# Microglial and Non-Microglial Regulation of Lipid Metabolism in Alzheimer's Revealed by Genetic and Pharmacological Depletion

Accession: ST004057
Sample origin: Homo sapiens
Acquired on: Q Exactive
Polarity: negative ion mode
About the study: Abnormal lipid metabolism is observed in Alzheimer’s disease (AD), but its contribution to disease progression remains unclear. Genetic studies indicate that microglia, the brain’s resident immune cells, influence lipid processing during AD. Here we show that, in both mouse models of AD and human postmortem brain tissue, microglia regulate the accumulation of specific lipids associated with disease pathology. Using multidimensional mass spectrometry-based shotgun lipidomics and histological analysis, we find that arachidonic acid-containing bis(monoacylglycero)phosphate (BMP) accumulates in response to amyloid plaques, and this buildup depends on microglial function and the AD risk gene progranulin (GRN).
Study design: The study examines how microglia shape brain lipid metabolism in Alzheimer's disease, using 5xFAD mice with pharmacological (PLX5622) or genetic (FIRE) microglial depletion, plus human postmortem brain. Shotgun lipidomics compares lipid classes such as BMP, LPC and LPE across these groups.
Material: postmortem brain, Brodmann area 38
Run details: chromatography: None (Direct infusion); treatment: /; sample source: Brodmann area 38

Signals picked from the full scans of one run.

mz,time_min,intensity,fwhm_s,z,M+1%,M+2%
871.526,1.51,7.8e4,15,-,-,-
678.398,1.51,6.2e4,53,-,-,-
826.508,1.51,6.2e4,18,-,-,-
774.522,1.52,1.1e5,10,-,-,-
890.924,1.52,5.5e4,8,-,-,-
608.947,1.53,9.7e4,14,-,-,-
576.281,1.53,7.3e4,15,-,-,-
801.540,1.53,7.0e4,10,-,-,-
592.943,1.53,2.9e5,30,-,-,-
958.912,1.53,1.0e5,8,-,-,-
858.919,1.53,9.7e4,8,-,-,-
590.946,1.53,8.0e4,34,-,-,-
907.526,1.53,5.6e4,25,-,-,-
910.545,1.54,2.6e5,16,-,-,-
709.364,1.54,8.4e4,24,-,-,-
792.539,1.54,6.1e4,15,-,-,-
880.506,1.54,5.4e4,12,-,-,-
824.931,1.54,5.3e4,34,-,-,-
886.837,1.55,8.2e5,18,-,-,-
883.526,1.55,8.0e5,16,-,-,-
813.541,1.55,4.3e5,16,-,-,-
973.775,1.55,3.0e5,16,-,-,-
659.941,1.55,2.5e5,10,-,-,-
861.541,1.55,2.4e5,19,-,-,-
882.521,1.55,2.3e5,16,-,-,-
778.569,1.55,2.0e5,29,-,-,-
800.537,1.55,1.6e5,16,-,-,-
712.479,1.55,1.6e5,8,-,-,-
715.320,1.55,1.6e5,8,-,-,-
982.834,1.55,1.5e5,15,-,-,-
625.938,1.55,1.5e5,9,-,-,-
780.511,1.55,1.4e5,35,-,-,-
626.945,1.55,1.3e5,13,-,-,-
565.278,1.55,1.3e5,17,-,-,-
759.933,1.55,1.3e5,11,-,-,-
859.524,1.55,1.1e5,3,-,-,-
974.822,1.55,1.1e5,15,-,-,-
760.941,1.55,1.0e5,17,-,-,-
690.939,1.55,1.0e5,13,-,-,-
722.446,1.55,9.7e4,24,-,-,-
676.942,1.55,9.6e4,13,-,-,-
567.945,1.55,9.4e4,13,-,-,-
558.950,1.55,9.3e4,14,-,-,-
593.445,1.55,9.0e4,17,-,-,-
772.521,1.55,8.8e4,15,-,-,-
575.952,1.55,8.4e4,14,-,-,-
681.467,1.55,7.7e4,23,-,-,-
786.559,1.55,7.6e4,5,-,-,-
803.556,1.55,7.5e4,19,-,-,-
673.388,1.55,7.3e4,18,-,-,-
793.431,1.55,6.8e4,17,-,-,-
908.633,1.55,6.8e4,27,-,-,-
876.423,1.55,6.3e4,37,-,-,-
874.600,1.55,6.2e4,5,-,-,-
716.517,1.55,6.1e4,11,-,-,-
678.459,1.55,5.5e4,26,-,-,-
691.314,1.55,5.4e4,15,-,-,-
862.608,1.55,5.4e4,15,-,-,-
643.442,1.56,1.2e5,6,-,-,-
868.943,1.56,7.5e4,10,-,-,-
841.926,1.56,7.0e4,4,-,-,-
710.440,1.56,6.2e4,2,2,78,-
724.480,1.59,2.9e5,3,-,-,-
792.929,1.59,2.0e5,3,-,-,-
576.949,1.59,2.0e5,13,-,-,-
713.487,1.59,1.3e5,10,-,-,-
728.005,1.59,1.0e5,6,-,-,-
610.446,1.59,8.9e4,17,-,-,-
693.439,1.59,8.3e4,13,-,-,-
660.949,1.59,6.4e4,34,-,-,-
841.494,1.59,6.1e4,16,-,-,-
604.358,1.59,5.4e4,9,-,-,-
734.966,1.59,5.3e4,7,-,-,-
780.944,1.59,5.3e4,24,-,-,-
617.941,1.60,7.6e4,13,-,-,-
826.427,1.60,6.2e4,14,-,-,-
790.544,1.62,1.4e6,7,-,-,-
834.565,1.62,1.4e5,4,-,-,-
576.443,1.64,5.7e4,24,-,-,-
808.924,1.65,9.5e4,9,-,-,-
556.312,1.65,8.1e4,6,-,-,-
822.573,1.65,8.1e4,8,-,-,-
645.907,1.65,5.8e4,6,-,-,-
710.440,1.67,6.1e4,5,-,-,-
972.826,1.68,3.0e5,16,-,-,-
692.936,1.68,2.6e5,16,-,-,-
791.549,1.68,9.8e4,7,-,-,-
758.927,1.68,8.0e4,11,-,-,-
795.566,1.68,7.7e4,19,-,-,-
700.933,1.68,6.7e4,14,-,-,-
741.936,1.68,6.7e4,19,-,-,-
893.423,1.68,6.5e4,8,-,-,-
724.940,1.68,5.7e4,27,-,-,-
595.910,1.68,5.3e4,14,-,-,-
559.948,1.69,3.1e5,16,-,-,-
642.940,1.69,2.7e5,29,-,-,-
557.058,1.69,2.4e5,9,1,28,44
675.935,1.69,1.6e5,8,-,-,-
974.779,1.69,1.5e5,10,-,-,-
725.931,1.69,1.5e5,8,-,-,-
825.924,1.69,1.4e5,9,-,-,-
749.526,1.69,1.3e5,8,-,-,-
942.918,1.69,1.2e5,14,-,-,-
859.523,1.69,9.8e4,9,-,-,-
560.449,1.69,8.3e4,13,-,-,-
776.430,1.69,8.0e4,14,-,-,-
790.932,1.69,7.8e4,30,-,-,-
641.942,1.69,7.4e4,5,-,-,-
720.512,1.69,6.7e4,6,3,147,-
595.883,1.69,5.7e4,15,-,-,-
609.944,1.70,3.0e5,16,-,-,-
726.939,1.70,1.2e5,10,-,-,-
580.958,1.70,1.2e5,34,-,-,-
575.941,1.70,8.9e4,7,-,-,-
738.954,1.70,7.0e4,19,-,-,-
775.928,1.73,1.7e5,19,-,-,-
584.946,1.74,9.3e4,13,-,-,-
591.946,1.74,7.8e4,6,-,-,-
592.358,1.74,5.8e4,19,-,-,-
710.440,1.74,5.5e4,3,-,-,-
859.522,1.77,7.7e4,7,-,-,-
660.442,1.77,6.5e4,3,-,-,-
809.930,1.78,1.1e5,8,-,-,-
991.910,1.78,6.3e4,18,-,-,-
791.932,1.81,8.3e4,5,-,-,-
925.917,1.82,1.0e5,16,-,-,-
686.851,1.83,8.3e4,7,-,-,-
722.464,1.83,5.8e4,10,-,-,-
809.510,1.85,1.5e5,6,-,-,-
875.921,1.85,1.4e5,6,1,50,-
921.842,1.85,9.8e4,5,-,-,-
986.829,1.86,1.6e6,16,-,-,-
952.828,1.86,9.3e5,34,-,-,-
786.844,1.86,3.3e5,16,-,-,-
742.933,1.86,2.2e5,16,-,-,-
749.989,1.86,2.0e5,5,-,-,-
834.555,1.86,1.6e5,15,-,-,-
918.826,1.86,1.5e5,16,-,-,-
842.925,1.86,1.4e5,5,-,-,-
565.433,1.86,9.8e4,5,-,-,-
761.989,1.86,8.5e4,4,-,-,-
708.940,1.86,6.4e4,33,-,-,-
820.846,1.87,2.7e5,16,1,17,-
709.937,1.87,2.0e5,16,-,-,-
892.922,1.87,1.5e5,5,-,-,-
859.925,1.87,8.4e4,3,-,-,-
853.838,1.87,6.6e4,35,-,-,-
790.544,1.90,1.2e6,14,-,-,-
834.564,1.90,1.3e5,6,-,-,-
580.958,1.91,1.1e5,19,-,-,-
866.584,1.92,3.1e5,57,-,-,-
833.511,1.92,2.1e5,57,-,-,-
675.935,1.92,1.2e5,8,-,-,-
859.521,1.92,1.1e5,17,-,-,-
836.571,1.93,2.2e5,57,-,-,-
780.511,1.93,1.3e5,9,-,-,-
759.933,1.93,1.3e5,12,-,-,-
618.373,1.93,5.7e4,11,-,-,-
874.600,1.93,5.3e4,22,-,-,-
609.944,1.94,3.2e5,29,-,-,-
725.487,1.94,3.0e5,29,2,81,-
736.981,1.94,2.6e5,29,2,143,-
913.573,1.94,2.3e5,29,-,-,-
692.936,1.94,2.3e5,13,-,-,-
712.480,1.94,1.6e5,12,-,-,-
775.928,1.94,1.3e5,17,-,-,-
690.939,1.94,8.4e4,10,-,-,-
576.281,1.94,6.3e4,10,2,65,-
798.530,1.94,6.0e4,17,-,-,-
593.868,1.94,5.9e4,6,-,-,-
678.459,1.94,5.7e4,6,-,-,-
888.615,1.95,1.4e6,29,-,-,-
778.507,1.95,1.3e6,29,1,45,-
904.610,1.95,5.3e5,29,-,-,-
906.626,1.95,4.4e5,57,1,58,-
909.541,1.95,4.4e5,29,-,-,-
709.434,1.95,4.1e5,29,-,-,-
695.471,1.95,3.1e5,13,-,-,-
710.426,1.95,2.9e5,29,-,-,-
861.541,1.95,2.6e5,13,-,-,-
749.989,1.95,2.5e5,10,1,63,23
882.521,1.95,2.3e5,13,-,-,-
795.543,1.95,2.3e5,29,-,-,-
745.479,1.95,2.3e5,29,-,-,-
748.981,1.95,2.2e5,4,-,-,-
852.568,1.95,2.1e5,29,-,-,-
742.933,1.95,2.1e5,14,-,-,-
564.530,1.95,2.0e5,11,-,-,-
620.413,1.95,2.0e5,19,-,-,-
598.491,1.95,2.0e5,5,1,43,-
726.997,1.95,2.0e5,10,-,-,-
917.650,1.95,1.9e5,29,1,24,-
792.929,1.95,1.7e5,28,-,-,-
601.510,1.95,1.5e5,29,-,-,-
709.937,1.95,1.5e5,20,-,-,-
825.925,1.95,1.5e5,12,-,-,-
602.504,1.95,1.4e5,5,-,-,-
818.526,1.95,1.3e5,13,-,-,-
875.921,1.95,1.2e5,18,-,-,-
559.055,1.95,1.2e5,12,-,-,-
